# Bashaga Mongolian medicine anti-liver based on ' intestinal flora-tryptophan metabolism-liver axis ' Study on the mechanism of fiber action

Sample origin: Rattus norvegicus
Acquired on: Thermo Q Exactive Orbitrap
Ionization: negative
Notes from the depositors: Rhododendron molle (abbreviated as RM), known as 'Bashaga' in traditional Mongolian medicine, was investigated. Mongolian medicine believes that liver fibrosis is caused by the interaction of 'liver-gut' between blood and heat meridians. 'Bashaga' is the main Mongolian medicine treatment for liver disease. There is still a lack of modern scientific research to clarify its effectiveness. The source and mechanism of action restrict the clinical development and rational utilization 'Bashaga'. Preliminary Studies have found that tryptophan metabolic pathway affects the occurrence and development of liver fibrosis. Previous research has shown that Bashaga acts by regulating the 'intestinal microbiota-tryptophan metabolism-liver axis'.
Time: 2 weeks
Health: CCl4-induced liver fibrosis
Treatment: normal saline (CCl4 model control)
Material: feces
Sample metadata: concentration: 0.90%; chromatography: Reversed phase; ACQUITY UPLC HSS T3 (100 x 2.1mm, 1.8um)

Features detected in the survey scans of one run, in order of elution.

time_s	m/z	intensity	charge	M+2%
340	482.2874	4.6e5	1	-
340	363.2541	2.0e5	-	-
340	171.0191	1.3e5	-	-
340	345.2104	1.3e5	-	-
340	325.1656	6.4e4	-	-
340	158.8457	3.9e4	-	-
340	395.2436	3.7e4	-	-
340	501.2872	2.8e4	-	-
342	539.3048	2.7e5	-	-
342	299.2592	2.2e5	-	-
342	748.3881	1.7e5	-	-
342	383.2417	9.7e4	-	-
342	369.1732	8.1e4	-	-
342	207.1384	6.5e4	-	-
342	401.2000	5.1e4	-	-
342	319.1910	3.3e4	-	-
344	437.2909	4.8e5	1	-
344	495.2786	1.7e5	1	-
344	293.2123	8.8e4	-	-
344	277.1808	8.7e4	-	-
344	537.2158	8.2e4	-	-
344	241.9110	6.4e4	-	-
344	263.8664	3.3e4	-	-
344	257.2122	3.0e4	-	-
346	495.3331	1.9e5	1	-
346	423.1879	1.8e5	1	-
346	505.3537	1.8e5	1	-
346	259.1914	1.2e5	-	-
346	372.1665	8.0e4	-	-
346	391.1616	4.9e4	-	-
346	281.1758	4.5e4	-	-
348	510.3259	3.4e5	1	-
348	487.1739	2.7e5	-	-
348	491.2101	2.6e5	1	-
348	541.3152	2.5e5	1	-
348	459.2732	2.2e5	1	-
348	653.2372	1.4e5	-	-
348	621.4002	1.3e5	-	-
348	600.1878	1.2e5	-	-
348	534.1919	9.8e4	-	-
348	583.1971	9.7e4	-	-
348	551.2608	9.4e4	-	-
348	568.2498	6.8e4	-	-
348	357.2647	6.2e4	-	-
348	405.2284	5.3e4	-	-
348	539.2681	4.9e4	-	-
348	231.8944	4.0e4	-	-
348	521.2422	3.8e4	-	-
350	492.2342	4.5e5	-	-
350	524.1716	4.0e5	-	-
350	287.2227	3.8e5	-	-
350	102.9474	3.2e5	-	-
350	509.2243	2.6e5	-	-
350	508.3105	2.1e5	1	-
350	693.4210	1.4e5	-	-
350	211.1333	8.9e4	-	-
350	525.3030	7.9e4	-	-
350	407.2104	6.0e4	-	-
350	453.2850	2.4e4	-	-
350	247.8984	1.7e4	-	-
352	417.2282	2.0e5	1	-
352	543.3358	1.0e5	-	-
352	480.2236	7.3e4	-	-
352	332.1737	5.5e4	-	-
352	407.2441	4.5e4	-	-
352	467.3010	4.2e4	-	-
352	241.7575	3.1e4	-	-
355	389.2004	4.1e5	1	-
355	431.3164	2.1e5	-	-
355	455.3164	9.3e4	-	-
355	501.3226	8.0e4	-	-
355	341.2331	7.5e4	-	-
355	357.2283	5.9e4	-	-
355	507.2785	4.8e4	-	-
355	299.2590	3.6e4	-	-
355	145.9406	3.1e4	-	-
355	565.2822	2.4e4	-	-
357	507.3325	4.9e5	1	-
357	461.3276	3.2e5	1	-
357	512.2992	2.8e5	-	-
357	535.1998	2.3e5	-	-
357	499.3081	9.1e4	-	-
357	333.2072	8.0e4	-	-
357	465.2314	7.6e4	-	-
357	521.3481	6.8e4	-	-
357	241.9115	6.0e4	-	-
357	355.2124	5.7e4	-	-
357	337.8765	5.4e4	-	-
357	351.2176	3.8e4	-	-
357	174.9325	2.9e4	-	-
357	339.2168	2.9e4	-	-
357	225.0553	2.6e4	-	-
357	196.9097	2.1e4	-	-
357	197.9055	2.0e4	-	-
359	102.9474	3.5e5	-	-
359	436.2469	1.8e5	-	-
359	462.2686	1.3e5	-	-
359	343.2852	1.1e5	-	-
359	537.3435	7.1e4	-	-
359	281.1322	6.4e4	-	-
359	626.3325	6.3e4	-	-
359	368.2804	5.9e4	-	-
359	586.3150	4.3e4	-	-
359	129.0545	4.0e4	-	-
359	479.3742	3.6e4	-	-
359	178.9230	3.0e4	-	-
359	216.8725	2.5e4	-	-
361	103.9189	5.1e5	-	-
361	407.3279	3.8e5	-	-
361	643.3227	9.9e4	-	-
361	474.2628	9.6e4	-	-
361	517.3163	7.1e4	-	-
361	289.7954	3.9e4	-	-
361	480.3796	3.4e4	-	-
361	195.8950	3.4e4	-	-
363	283.1915	1.7e5	-	-
363	469.2957	1.4e5	-	-
363	440.2687	1.1e5	-	-
363	527.3039	7.7e4	-	-
363	511.2730	7.6e4	-	-
363	423.2749	6.8e4	-	-
363	334.8634	4.8e4	-	-
363	147.9380	4.2e4	-	-
363	229.8739	3.4e4	-	-
363	189.8634	2.4e4	-	-
365	523.3097	4.1e5	1	-
365	562.3149	1.4e5	-	-
365	363.2180	1.2e5	-	-
365	249.1130	1.1e5	-	-
365	197.9096	7.2e4	-	-
365	463.2714	5.8e4	-	-
365	405.2310	5.6e4	-	-
365	527.2680	5.4e4	-	-
365	127.0136	4.1e4	-	-
365	458.2991	3.4e4	-	-
365	119.9457	3.4e4	-	-
365	409.2592	3.1e4	-	-
365	569.3134	1.8e4	-	-
368	387.2542	4.9e5	1	-
368	433.2595	3.6e5	-	-
368	475.3436	1.7e5	-	-
368	537.2890	9.8e4	1	-
368	531.3320	5.6e4	-	-
368	939.4937	5.2e4	-	-
368	509.3481	4.9e4	-	-
368	339.2538	4.7e4	-	-
368	472.8334	4.6e4	-	-
368	210.9493	4.5e4	-	-
368	404.8461	3.4e4	-	-
368	163.0027	3.2e4	-	-
368	268.8244	2.6e4	-	-
370	388.3069	2.0e5	-	-
370	377.2099	1.8e5	-	-
370	509.2885	1.4e5	-	-
370	445.2959	1.4e5	-	-
370	417.2647	7.2e4	-	-
370	214.8905	4.6e4	-	-
370	282.8410	4.5e4	-	-
370	451.3059	4.1e4	-	-
370	246.8639	3.9e4	-	-
370	449.2674	3.9e4	-	-
370	198.9035	3.0e4	-	-
370	247.8985	2.7e4	-	-
372	459.3119	3.6e5	1	-
372	255.8220	2.3e5	-	-
372	510.3250	1.0e5	-	-
372	232.8583	9.6e4	-	-
372	448.3149	8.0e4	-	-
372	405.1952	6.1e4	-	-
372	246.8948	5.6e4	-	-
372	381.2265	5.3e4	-	-
372	379.2112	3.6e4	-	-
372	288.1220	3.5e4	-	-
372	419.2442	3.1e4	-	-
372	393.2649	3.1e4	-	-
372	125.8905	2.8e4	-	-
372	265.2172	1.8e4	-	-
374	215.1646	2.1e5	-	-
374	503.3377	1.8e5	-	-
374	621.4004	1.7e5	-	-
374	331.1912	1.1e5	-	-
374	620.1701	9.9e4	-	-
374	413.1634	6.6e4	-	-
374	533.2577	5.4e4	-	-
374	501.2885	5.1e4	-	-
374	513.3424	3.6e4	-	-
374	128.8769	2.8e4	-	-
374	553.3388	2.5e4	-	-
374	467.2853	2.4e4	-	-
376	455.3166	3.6e5	-	-
376	455.2474	3.4e5	1	-
376	467.2472	2.3e5	-	-
376	435.2752	1.6e5	1	-
376	484.3023	1.5e5	-	-
376	457.2582	1.2e5	-	-
376	489.1944	9.4e4	-	-
376	342.8440	9.1e4	-	-
376	341.2694	7.0e4	-	-
376	395.2106	7.0e4	-	-
376	235.1333	6.7e4	-	-
376	801.3753	6.5e4	-	-
376	476.3464	5.8e4	-	-
376	216.8709	2.3e4	-	-
378	525.3199	4.9e5	1	-
378	193.9099	3.5e5	-	-
378	603.2621	3.3e5	1	19
378	163.9278	2.7e5	-	-
378	389.2003	2.3e5	-	-
378	618.1733	1.8e5	-	-
378	403.2488	1.8e5	-	-
378	345.2105	1.6e5	-	-
378	537.3249	1.4e5	-	-
378	477.3587	1.4e5	-	-
378	639.4474	1.2e5	-	-
378	620.2512	1.1e5	-	-
378	314.8175	1.1e5	-	-
378	191.1069	1.1e5	-	-
378	320.8862	1.1e5	-	-
378	584.1920	9.2e4	-	-
378	671.2494	8.5e4	-	-
378	463.3428	7.5e4	-	-
378	307.1915	6.4e4	-	-
378	241.8858	6.2e4	-	-
378	352.8534	5.8e4	-	-
378	216.8835	5.1e4	-	-
378	147.9409	5.0e4	-	-
378	482.7886	4.4e4	-	-
378	593.3067	3.9e4	-	-
378	489.8239	1.8e4	-	-
378	228.9042	1.7e4	-	-
381	201.8013	3.1e5	-	-
381	307.8559	2.5e5	-	-
381	266.1033	1.7e5	-	-
381	208.0768	1.6e5	-	-
381	136.9086	1.2e5	-	-
381	211.9207	9.4e4	-	-
381	602.2534	9.0e4	-	-
381	353.8487	8.6e4	-	-
381	356.0470	8.0e4	-	-
381	469.2956	6.9e4	-	-
381	184.9015	6.2e4	-	-
381	287.7985	6.1e4	-	-
381	341.8363	5.2e4	-	-
381	147.9167	5.2e4	-	-
381	205.9226	3.0e4	-	-
381	187.9280	2.5e4	-	-
383	759.4319	4.6e5	1	-
383	622.1866	3.0e5	1	-
383	538.3141	3.0e5	1	-
383	383.3281	2.9e5	-	-
383	584.2128	2.7e5	1	58
383	620.1903	2.2e5	-	-
383	387.2541	1.6e5	-	-
383	611.2316	1.5e5	-	-
383	391.2856	1.3e5	-	-
383	508.3357	5.8e4	-	-
383	192.9281	5.3e4	-	-
383	361.2384	4.9e4	-	-
383	539.3003	4.7e4	-	-
383	733.4302	4.3e4	-	-
383	239.1650	4.0e4	-	-
383	555.3009	3.8e4	-	-
383	341.1957	3.4e4	-	-
383	194.9234	2.2e4	-	-
383	328.0521	2.1e4	-	-
383	196.9019	2.0e4	-	-
385	641.4630	3.5e5	1	-
385	497.2942	2.3e5	1	-
385	425.2909	9.0e4	-	-
385	449.2908	7.8e4	-	-
385	455.2804	7.7e4	-	-
385	325.1656	5.1e4	-	-
385	326.8298	4.9e4	-	-
385	316.8146	3.9e4	-	-
385	229.9156	3.7e4	-	-
385	518.2505	3.6e4	-	-
385	299.8242	3.0e4	-	-
385	326.8465	2.9e4	-	-
385	263.8663	1.7e4	-	-
387	377.2000	1.5e5	-	-
387	621.4004	1.4e5	-	-
387	445.2960	1.3e5	1	-
387	159.8591	4.4e4	-	-
387	245.9036	3.6e4	-	-
387	231.9433	3.5e4	-	-
387	383.9569	3.0e4	-	-
387	363.8765	2.6e4	-	-
389	391.2161	2.1e5	-	-
389	581.1691	1.8e5	1	-
389	438.2307	1.7e5	-	-
389	528.1577	1.3e5	-	-
389	512.3067	8.8e4	-	-
389	574.2377	8.6e4	-	-
389	623.1645	8.5e4	-	-
389	556.3491	8.2e4	-	-
389	608.2172	6.7e4	-	-
389	591.2272	6.6e4	-	-
389	536.1920	6.3e4	-	-
389	427.2853	5.8e4	-	-
389	337.2387	4.6e4	-	-
389	322.8506	3.9e4	-	-
389	142.8748	3.7e4	-	-
389	229.8738	2.5e4	-	-
389	216.8725	2.2e4	-	-
389	231.8822	2.0e4	-	-
391	523.2401	4.8e5	1	-
391	877.5317	4.3e5	1	-
391	537.2891	3.4e5	1	-
391	493.3537	2.1e5	1	-
391	555.1771	1.9e5	-	-
391	241.2166	1.7e5	-	-
391	606.1738	1.4e5	-	-
391	496.2208	1.1e5	-	-
391	568.2193	1.0e5	-	-
391	587.3228	9.7e4	-	-
391	684.1170	8.3e4	-	-
391	579.1906	8.0e4	-	-
391	899.5137	7.9e4	-	-
391	517.3166	7.0e4	-	-
391	576.2039	6.4e4	-	-
391	180.8302	6.0e4	-	-
391	643.4702	5.3e4	-	-
391	326.9035	4.3e4	-	-
391	212.9872	4.0e4	-	-
391	282.8410	3.9e4	-	-
391	100.9521	3.9e4	-	-
391	223.8389	2.3e4	-	-
391	207.1020	2.3e4	-	-
391	381.9598	2.1e4	-	-
391	511.3638	2.1e4	-	-
391	253.8427	2.0e4	-	-
393	473.3635	3.2e5	1	-
393	279.2329	2.5e5	-	-
393	226.8235	1.5e5	-	-
393	345.2103	1.4e5	-	-
393	251.8458	1.1e5	-	-
393	371.1896	9.4e4	-	-
393	225.8970	6.9e4	-	-
393	349.8670	5.4e4	-	-
393	161.8489	5.0e4	-	-
393	343.2490	4.5e4	-	-
393	245.9029	4.5e4	-	-
393	327.2177	2.0e4	-	-
393	258.8190	1.8e4	-	-
393	244.8843	1.8e4	-	-
393	390.8705	1.8e4	-	-
396	205.8391	2.3e5	-	-
396	125.8720	1.8e5	-	-
396	249.8486	1.8e5	-	-
396	415.2703	1.6e5	-	-
396	333.2072	1.4e5	-	-
396	723.3797	1.4e5	-	-
396	578.3272	1.3e5	-	-
396	215.8680	1.3e5	-	-
396	217.8651	9.6e4	-	-
396	341.2332	8.9e4	-	-
396	475.3063	8.3e4	-	-
396	234.8554	7.5e4	-	-
396	157.8620	7.4e4	-	-
396	182.8958	6.8e4	-	-
396	242.8873	6.2e4	-	-
396	516.3077	4.8e4	-	-
396	525.2880	4.4e4	-	-
396	496.3357	4.2e4	-	-
396	123.0075	2.9e4	-	-
396	247.8986	2.7e4	-	-
398	433.2958	4.5e5	-	-
398	511.3043	3.8e5	-	-
398	246.8639	4.9e4	-	-
398	211.9461	4.6e4	-	-
398	214.8905	3.7e4	-	-
398	278.8532	3.5e4	-	-
398	271.2280	2.9e4	-	-
400	285.2071	2.9e5	-	-
400	469.2957	1.0e5	-	-
400	453.3222	6.7e4	-	-
400	635.4157	5.0e4	-	-
400	138.9057	4.9e4	-	-
402	603.2626	4.5e5	-	-
402	449.3274	4.0e5	1	-
402	618.1733	2.5e5	-	-
402	479.2472	2.5e5	-	-
402	153.8989	2.0e5	-	-
402	525.3206	1.9e5	-	-
402	521.2942	1.9e5	1	-
402	347.2229	1.6e5	-	-
402	503.3378	1.6e5	-	-
402	515.3047	1.6e5	-	-
402	735.4444	1.2e5	-	-
402	199.8861	1.1e5	-	-
402	434.2677	1.0e5	-	-
402	524.2780	7.9e4	-	-
402	253.1444	7.1e4	-	-
402	513.2890	6.6e4	-	-
404	432.0565	4.1e5	-	-
404	164.8351	3.8e5	-	-
404	643.3234	3.0e5	1	-
404	559.1973	2.9e5	-	-
404	527.2601	2.8e5	-	-
404	500.2786	2.6e5	-	-
